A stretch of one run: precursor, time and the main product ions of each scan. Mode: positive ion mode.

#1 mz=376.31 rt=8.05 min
57.071 209
69.071 999
83.087 236
95.087 89
157.102 210
195.118 112
209.134 186
211.150 89
223.150 160
235.150 179
249.166 479
250.172 466
251.180 300
376.311 176

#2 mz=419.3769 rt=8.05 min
55.055 42
57.071 999
59.050 290
63.982 48
69.071 91
71.087 821
73.066 82
81.071 39
83.087 68
85.102 510
87.045 120
87.082 34
89.061 832
97.102 78

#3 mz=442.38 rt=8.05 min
81.071 433
95.087 999
107.087 497
109.102 860
119.087 259
121.102 676
123.118 304
133.102 317
135.118 405
137.134 274
147.118 318
149.134 276
177.165 500
203.181 249

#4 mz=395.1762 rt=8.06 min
57.071 67
63.993 32
69.071 136
81.071 63
83.086 50
95.086 50
98.097 999
107.086 30
109.102 39
145.102 29
159.117 35
182.155 166
311.119 494
312.121 36

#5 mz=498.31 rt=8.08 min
71.086 34
81.071 44
83.086 34
89.060 93
95.086 44
109.102 31
119.086 37
121.102 33
250.134 171
279.100 46
293.115 999
294.121 879
295.127 316
498.306 385

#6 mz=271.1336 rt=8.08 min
59.050 116
87.045 295
91.055 183
105.034 131
145.102 237
155.086 696
173.097 999
183.081 973
199.076 138
201.092 338
211.112 727
229.123 120
253.123 116
271.133 334

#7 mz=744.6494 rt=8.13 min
57.071 115
60.045 731
71.086 124
74.061 999
81.070 217
89.060 180
95.086 189
109.101 122
280.263 205
298.274 159
326.269 114
708.628 231
726.641 113
744.651 113

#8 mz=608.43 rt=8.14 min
57.071 27
64.037 26
71.086 22
117.034 31
145.029 362
146.032 52
177.055 999
178.058 167

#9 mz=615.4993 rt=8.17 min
67.055 556
69.070 615
81.070 955
83.086 565
93.070 660
95.086 999
97.102 382
105.070 388
107.086 425
109.101 527
119.086 561
121.101 470
133.101 441
135.117 419

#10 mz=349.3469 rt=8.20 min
55.055 380
57.071 479
67.055 346
69.071 999
71.086 303
81.070 667
83.086 841
95.086 760
97.102 717
109.102 486
111.117 286
121.101 294
123.117 234
135.117 214

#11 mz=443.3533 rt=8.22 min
55.055 254
57.071 265
69.071 448
81.071 342
83.086 999
95.086 509
107.086 293
109.102 360
121.102 263
123.117 228
133.102 195
135.117 255
145.101 191
149.133 183

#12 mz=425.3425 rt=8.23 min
69.071 512
81.070 583
83.086 999
95.086 771
107.086 427
109.102 550
121.101 334
123.117 339
133.101 281
135.117 364
145.101 318
147.117 334
161.133 280
425.338 329

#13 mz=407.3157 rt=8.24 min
81.070 75
93.070 189
95.086 88
105.070 67
107.086 410
109.102 89
119.086 47
121.065 123
123.117 55
133.101 525
135.117 227
161.096 492
179.107 999
180.110 54

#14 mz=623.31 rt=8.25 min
434.242 27
460.222 60
461.230 134
462.237 174
463.242 39
474.238 52
534.256 137
535.258 44
561.288 67
562.290 999
563.293 346
594.277 101
595.278 29
623.314 157

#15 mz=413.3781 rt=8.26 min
57.071 388
69.070 597
71.086 416
81.070 711
95.086 827
97.101 371
109.101 547
121.101 395
133.101 379
135.117 394
147.117 368
159.117 999
173.132 454
395.367 491

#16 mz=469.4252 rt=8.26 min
55.055 418
57.071 849
64.056 488
67.055 428
69.070 927
71.086 662
81.070 912
83.086 999
85.102 412
95.086 736
97.102 655
109.102 535
121.101 357
123.117 360

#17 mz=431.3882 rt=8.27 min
57.071 826
69.070 666
71.086 668
81.070 759
83.086 468
95.086 999
97.102 481
109.101 646
135.117 488
159.117 713
165.091 679
167.070 620
311.295 681
413.377 655

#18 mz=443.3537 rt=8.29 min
69.070 124
81.070 251
95.086 908
107.086 224
109.101 999
121.101 311
123.081 127
123.117 220
125.096 254
135.117 350
137.132 145
149.132 306
163.148 172
205.195 489

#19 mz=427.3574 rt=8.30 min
69.070 270
81.070 307
95.086 864
107.086 498
109.101 999
119.086 212
121.101 602
123.117 342
133.101 232
135.117 333
149.132 273
161.132 218
163.148 259
203.179 289

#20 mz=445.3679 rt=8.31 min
57.071 232
69.071 424
81.070 396
95.086 970
107.086 310
109.101 999
111.117 234
121.101 401
123.117 327
135.117 282
137.133 239
149.133 270
165.091 309
205.195 291

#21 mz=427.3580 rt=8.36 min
57.071 419
69.070 733
71.086 434
81.070 612
83.086 411
95.086 999
107.086 522
109.101 651
123.117 453
145.101 572
147.117 761
159.117 578
161.133 426
381.352 596

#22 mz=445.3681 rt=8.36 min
57.071 468
64.019 506
69.071 671
71.086 482
81.071 676
83.086 371
95.086 999
107.086 436
109.102 600
145.101 687
147.117 721
159.117 744
161.133 566
381.352 806

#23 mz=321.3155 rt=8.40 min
55.055 415
57.071 370
67.055 328
69.071 999
71.086 266
81.070 657
83.086 847
95.086 726
97.102 697
109.101 455
111.117 272
121.101 235
123.117 190
135.117 266

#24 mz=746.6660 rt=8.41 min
60.045 854
64.064 221
74.061 999
81.070 212
89.060 135
95.086 221
107.086 136
109.101 140
265.253 160
282.279 365
300.290 338
710.645 229
728.658 135
746.672 142

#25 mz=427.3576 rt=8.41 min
69.071 630
81.070 716
83.086 487
95.086 999
107.086 525
109.102 842
121.101 528
123.117 472
135.117 422
145.101 548
147.117 728
159.117 559
161.133 405
381.352 517

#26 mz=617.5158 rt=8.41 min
57.071 360
67.055 648
69.071 502
79.055 327
81.070 872
83.086 520
93.070 387
95.086 999
97.102 366
107.086 419
109.102 543
119.086 551
121.101 560
135.117 396

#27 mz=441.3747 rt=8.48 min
69.071 307
81.071 354
83.086 258
95.086 958
97.102 220
107.086 526
109.102 999
121.102 491
123.117 437
135.117 377
147.117 248
149.133 306
163.149 239
175.148 247

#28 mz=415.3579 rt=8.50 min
57.071 449
63.942 458
69.071 513
81.070 999
83.086 398
95.086 944
97.102 439
107.086 496
109.102 648
123.117 375
147.117 373
175.112 538
397.347 581
415.359 784

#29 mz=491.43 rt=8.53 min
57.035 56
57.071 999
59.050 585
69.071 63
71.086 863
72.090 30
83.086 27
85.102 512
97.102 38
99.117 28
117.092 47

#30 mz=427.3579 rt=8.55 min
55.055 275
69.071 450
81.070 334
83.086 999
95.086 356
97.102 174
107.086 255
109.101 373
121.101 304
123.117 204
135.117 218
147.117 213
161.133 188
217.195 184

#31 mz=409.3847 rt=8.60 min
81.071 424
95.086 999
107.086 385
109.102 815
121.102 701
123.117 509
135.117 481
137.133 257
147.117 249
149.133 632
161.133 244
163.149 382
191.180 467
217.196 252

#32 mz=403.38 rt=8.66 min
55.055 26
57.071 999
59.050 436
69.071 74
71.087 901
81.071 26
83.087 60
85.103 469
95.087 63
97.102 46
99.118 25
109.102 27
283.266 475
284.270 181

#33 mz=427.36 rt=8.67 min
57.071 340
64.015 367
69.070 395
71.086 364
81.070 591
83.086 432
95.086 768
107.086 388
109.101 504
121.101 440
135.117 427
137.059 452
149.132 280
427.365 999

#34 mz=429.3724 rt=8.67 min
57.071 413
63.908 309
69.070 442
71.086 386
81.070 581
83.086 244
85.102 213
95.086 515
109.101 259
121.101 217
135.116 219
165.091 999
175.112 265
311.294 564

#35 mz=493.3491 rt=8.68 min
57.071 999
67.055 116
71.087 80
81.071 40
85.102 38
89.061 47
93.071 23
109.102 244
127.113 796
128.117 27
162.082 21
327.256 217
328.260 26
349.236 24

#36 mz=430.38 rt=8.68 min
57.071 719
69.071 819
71.087 715
81.071 900
83.087 419
85.102 457
95.087 999
107.087 394
109.102 531
159.118 362
165.092 939
167.072 442
175.113 652
311.297 985

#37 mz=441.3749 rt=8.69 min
69.071 341
81.071 365
83.086 270
93.071 242
95.086 999
97.102 333
107.086 550
109.102 978
121.102 533
123.117 430
133.102 251
135.117 355
149.133 313
217.196 258

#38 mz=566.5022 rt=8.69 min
57.034 56
57.071 974
59.050 636
63.987 115
63.991 102
69.071 62
71.086 999
81.071 60
83.086 57
85.102 581
89.061 57
117.092 104
311.296 410
312.298 30

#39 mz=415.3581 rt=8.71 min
69.071 200
81.070 294
95.086 756
107.086 279
109.102 999
121.102 380
123.117 189
133.101 150
135.117 261
137.133 154
149.133 194
151.076 184
163.148 148
191.180 149

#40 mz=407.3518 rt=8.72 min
57.071 272
69.070 381
71.086 203
81.070 335
83.086 234
85.102 119
95.086 330
97.101 187
99.044 862
109.101 189
121.101 124
123.117 120
125.060 999
141.055 192

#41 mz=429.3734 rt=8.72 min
57.071 484
69.071 445
71.086 522
81.070 892
85.102 400
95.086 828
107.086 290
109.101 562
159.117 312
163.112 269
165.091 999
175.112 509
411.362 448
429.373 635

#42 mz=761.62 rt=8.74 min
58.066 84
59.074 24
60.082 27
81.071 27
95.086 30
144.103 164
162.113 42
236.150 999
237.154 123
480.371 193
481.375 91
498.382 328
499.385 163

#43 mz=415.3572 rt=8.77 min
57.070 121
69.070 130
81.070 230
83.086 129
89.060 107
95.086 336
107.086 143
109.101 219
123.117 123
135.117 108
151.075 999
177.091 189
191.107 330
205.122 124

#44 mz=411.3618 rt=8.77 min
57.071 441
69.070 667
71.086 497
81.070 741
95.086 999
107.085 469
109.101 505
121.101 412
145.101 520
147.117 685
157.101 692
159.117 611
175.111 854
393.350 456

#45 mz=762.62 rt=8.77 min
58.066 106
81.070 42
95.086 40
144.102 167
162.112 53
236.149 999
237.152 347
238.154 64
480.368 101
481.371 186
482.374 57
498.379 175
499.382 393
500.384 93

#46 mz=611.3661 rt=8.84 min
57.071 147
89.060 46
311.294 218
312.298 34
367.145 79
387.115 412
388.118 37
443.178 999
444.181 140
499.240 938
500.244 153

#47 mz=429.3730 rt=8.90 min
57.071 228
69.070 109
71.086 175
81.070 108
83.086 91
95.086 128
149.096 94
163.112 168
165.091 999
175.112 94
177.091 121
191.106 144
205.123 152
311.294 90

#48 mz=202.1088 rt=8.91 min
79.030 36
93.045 67
120.056 157
121.063 50
134.071 37
159.117 33
161.082 999
162.087 39
175.098 28
179.092 62
202.109 167

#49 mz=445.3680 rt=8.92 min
55.055 232
57.071 562
69.070 696
71.086 389
81.070 390
83.086 523
95.086 436
97.101 394
107.086 312
109.101 235
139.075 999
165.054 296
165.091 270
177.091 291

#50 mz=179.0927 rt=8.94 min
56.014 135
68.050 49
95.061 236
96.056 37
97.040 96
110.071 54
120.056 47
136.087 49
137.082 999
138.102 43
161.082 37
179.093 137

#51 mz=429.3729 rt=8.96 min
57.071 257
69.071 183
71.086 242
81.070 155
85.102 124
95.086 320
109.101 280
149.096 133
163.112 162
164.083 119
165.091 999
175.112 131
191.107 156
205.123 140

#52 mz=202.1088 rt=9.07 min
79.030 44
93.045 59
95.061 21
119.060 31
120.056 145
121.064 39
134.071 30
145.101 24
159.117 24
161.082 999
162.088 39
175.098 22
179.092 58
202.109 115

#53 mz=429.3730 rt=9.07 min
57.071 192
64.013 81
71.086 134
81.070 84
85.102 73
95.086 156
109.101 141
123.117 71
149.096 102
163.112 129
165.091 999
177.091 120
191.106 154
205.122 132

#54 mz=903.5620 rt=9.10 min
64.003 205
494.266 106
503.244 340
504.248 112
507.238 127
521.255 260
537.248 89
538.255 88
565.245 360
566.246 93
580.264 94
581.275 999
582.280 182
625.264 87

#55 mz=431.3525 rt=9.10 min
57.071 274
69.070 107
71.086 223
81.070 85
85.102 134
95.086 104
151.075 303
165.055 153
165.091 204
167.070 999
179.071 84
189.091 102
193.086 127
207.102 128

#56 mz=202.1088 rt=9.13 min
68.050 26
79.030 45
93.045 44
95.061 27
119.061 24
120.056 163
121.064 52
134.072 33
159.117 24
161.082 999
162.087 42
175.097 20
179.093 77
202.109 127

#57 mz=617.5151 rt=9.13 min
67.055 680
69.070 494
79.055 299
81.070 962
83.086 462
93.070 490
95.086 999
97.101 337
107.086 396
109.101 519
121.101 692
123.117 350
135.117 511
149.132 340

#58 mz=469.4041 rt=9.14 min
69.070 365
81.070 523
83.086 369
95.086 937
97.102 737
107.086 429
109.101 999
121.101 559
123.117 353
125.096 450
135.117 453
147.117 272
149.132 369
161.133 257

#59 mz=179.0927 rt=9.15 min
56.014 182
68.050 49
95.061 292
97.040 145
97.076 34
110.072 56
120.055 47
136.086 70
137.082 999
138.086 32
138.102 53
161.082 48
162.102 39
179.093 139

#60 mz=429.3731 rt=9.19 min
57.071 170
71.086 133
81.070 70
85.102 76
95.086 82
149.096 86
163.112 162
164.083 70
165.091 999
166.094 60
175.112 65
177.091 139
191.107 144
205.122 143

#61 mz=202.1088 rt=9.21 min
68.050 26
79.029 54
93.045 49
95.061 21
119.061 28
120.056 140
121.064 41
134.071 34
145.101 33
161.082 999
162.087 42
175.098 24
179.093 67
202.109 119

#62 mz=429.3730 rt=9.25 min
57.071 179
69.070 58
71.086 151
81.070 65
85.102 74
95.086 83
109.101 62
149.096 107
163.111 146
164.083 100
165.091 999
177.091 116
191.106 122
205.122 134

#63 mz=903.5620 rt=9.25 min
465.227 152
466.236 97
493.262 155
503.244 629
504.249 147
521.255 370
537.249 811
538.257 999
539.259 140
547.233 230
565.244 672
566.247 155
581.275 104
607.255 110

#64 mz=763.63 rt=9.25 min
58.066 95
81.070 43
144.102 171
162.112 49
236.149 999
237.152 128
480.368 86
481.371 31
482.383 128
483.386 50
498.378 165
499.382 74
500.394 242
501.398 106

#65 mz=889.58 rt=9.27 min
485.232 190
486.240 219
503.244 222
504.248 344
515.244 197
516.248 321
531.239 522
532.242 999
533.246 301
549.248 193
550.253 256
559.234 258
560.237 513
592.264 325

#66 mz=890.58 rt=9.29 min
486.239 265
504.247 374
505.252 255
516.248 352
517.252 313
531.239 399
532.243 999
533.246 959
550.251 304
551.257 257
560.237 484
561.241 538
592.263 297
593.266 332

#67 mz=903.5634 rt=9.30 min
465.228 144
466.236 102
493.263 161
494.267 97
503.244 708
504.248 189
521.255 420
537.250 739
538.257 999
539.261 166
547.234 231
565.245 708
566.248 168
607.254 123

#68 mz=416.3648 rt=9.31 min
57.071 67
71.086 43
85.102 29
122.073 29
149.096 38
150.068 452
151.076 999
152.080 91
163.076 50
177.091 103
191.107 316
192.110 27
205.123 41
416.365 103

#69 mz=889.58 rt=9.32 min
485.233 181
486.239 277
503.244 228
504.248 327
515.243 224
516.248 385
531.240 589
532.243 999
533.246 331
549.248 208
550.253 259
559.234 270
560.238 535
592.264 332

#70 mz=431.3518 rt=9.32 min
57.071 381
69.071 259
71.086 287
81.070 138
83.086 175
85.102 122
95.086 111
97.102 139
151.075 279
165.055 127
165.091 278
167.070 999
193.086 109
207.102 108

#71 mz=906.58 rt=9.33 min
503.245 226
504.248 500
505.252 424
522.259 303
523.264 230
537.252 182
538.256 639
539.260 999
540.264 578
566.249 481
567.256 793
568.260 324
627.281 493
628.285 237

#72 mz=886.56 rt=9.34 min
459.217 70
475.211 97
485.235 223
503.245 372
515.245 326
521.261 122
531.240 999
541.224 86
547.234 105
548.242 92
549.250 253
559.235 528
591.261 324
609.271 130

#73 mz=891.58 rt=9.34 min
487.246 217
504.249 246
505.252 313
516.247 275
517.252 335
532.243 644
533.246 999
534.250 636
551.258 264
560.238 288
561.241 435
562.244 336
593.268 280
594.270 217

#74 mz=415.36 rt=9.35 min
57.071 50
69.071 23
71.086 42
85.102 25
135.081 26
149.096 29
150.068 192
151.076 999
152.084 54
163.076 29
177.091 165
191.107 254
205.123 69
400.170 23

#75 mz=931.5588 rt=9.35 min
475.206 99
501.232 243
503.247 371
519.242 137
531.241 215
537.254 116
547.235 999
548.239 213
557.219 122
565.243 110
575.231 373
603.224 99
607.256 398
635.253 219

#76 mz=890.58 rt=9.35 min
486.240 282
504.249 362
505.252 290
516.248 384
517.252 330
531.240 349
532.243 999
533.246 945
550.253 290
551.258 281
560.238 509
561.241 535
592.264 282
593.267 329

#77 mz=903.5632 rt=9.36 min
491.202 125
492.207 164
493.255 129
503.244 852
504.249 197
519.238 198
521.254 418
537.250 736
538.256 999
539.258 179
547.233 324
565.244 878
566.247 257
607.255 182

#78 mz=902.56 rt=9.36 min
491.202 268
492.208 152
501.230 136
503.246 791
519.239 329
521.257 347
537.250 623
538.257 612
547.233 263
563.227 107
564.235 95
565.244 999
566.249 117
607.255 139

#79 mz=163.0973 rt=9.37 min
54.034 865
80.037 67
81.045 567
95.061 107
97.076 49
121.064 87
121.076 47
122.071 999
123.079 46
136.087 605
140.082 41
146.071 41
163.097 963

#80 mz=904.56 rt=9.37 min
465.228 135
492.204 132
503.244 671
504.249 391
521.255 374
522.260 180
537.251 618
538.256 999
539.261 387
547.234 245
548.239 178
565.244 667
566.248 467
607.254 173

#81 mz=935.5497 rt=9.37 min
69.070 171
491.202 413
492.215 283
493.224 275
501.230 220
503.252 270
519.241 530
537.206 234
551.228 277
563.231 252
564.238 217
565.246 999
566.250 180
623.251 374

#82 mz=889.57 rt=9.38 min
485.233 176
486.239 247
503.243 229
504.248 340
515.243 215
516.247 327
531.239 524
532.242 999
533.245 310
549.247 199
550.253 284
559.233 279
560.237 551
592.263 313

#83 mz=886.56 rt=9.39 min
459.216 62
475.210 109
485.234 227
503.245 416
515.245 316
521.260 118
531.240 999
541.224 84
547.234 178
548.241 114
549.250 248
559.234 512
591.260 325
609.271 127

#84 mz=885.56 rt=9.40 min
475.209 115
491.206 93
501.229 195
502.238 82
503.245 760
519.239 59
521.261 96
534.226 113
535.278 57
547.234 999
548.242 118
549.250 165
579.261 291
607.256 324

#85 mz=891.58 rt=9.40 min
504.248 257
505.252 336
516.247 278
517.251 345
518.255 232
532.243 669
533.246 999
534.249 677
551.257 281
560.237 284
561.241 485
562.244 408
593.266 286
594.269 258

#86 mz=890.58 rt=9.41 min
486.238 268
504.248 370
505.251 304
516.248 373
517.251 300
531.240 367
532.243 999
533.246 970
550.252 293
551.257 277
560.237 526
561.241 529
592.263 286
593.267 335

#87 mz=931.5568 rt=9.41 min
475.206 117
501.231 238
503.247 389
519.241 158
531.239 236
537.251 138
547.234 999
548.239 238
557.218 143
565.246 130
575.230 400
579.261 117
607.255 358
635.250 250

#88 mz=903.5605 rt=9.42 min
491.203 321
492.211 323
501.233 163
503.248 769
504.252 223
519.241 417
520.247 237
521.259 322
537.254 623
538.259 757
547.235 403
565.246 999
566.250 414
607.258 216

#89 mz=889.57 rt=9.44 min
485.233 197
486.240 260
503.244 222
504.248 310
515.244 215
516.248 327
531.239 543
532.242 999
533.245 280
549.247 191
550.253 270
559.234 266
560.237 536
592.263 339

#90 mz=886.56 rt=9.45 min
459.216 67
475.209 103
485.233 223
503.244 376
515.244 319
521.259 118
531.239 999
541.223 82
547.233 132
548.240 104
549.249 263
559.233 524
591.259 329
609.269 132

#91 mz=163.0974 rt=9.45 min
54.034 801
80.037 69
81.045 546
95.061 153
97.076 61
107.086 38
121.064 87
121.076 55
122.071 999
123.080 76
136.087 575
140.082 52
146.071 56
163.097 975

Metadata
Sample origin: Euphorbiaceae
Mass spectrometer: Q-Exactive Plus
Preparation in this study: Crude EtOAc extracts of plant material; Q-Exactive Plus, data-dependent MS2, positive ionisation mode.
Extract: ethyl acetate
Method: Q-Exactive Plus, ddMS2, positive mode
Material: plant crude extract
Setting: New Caledonia
Dataset: New Caledonian Euphorbiaceae part1
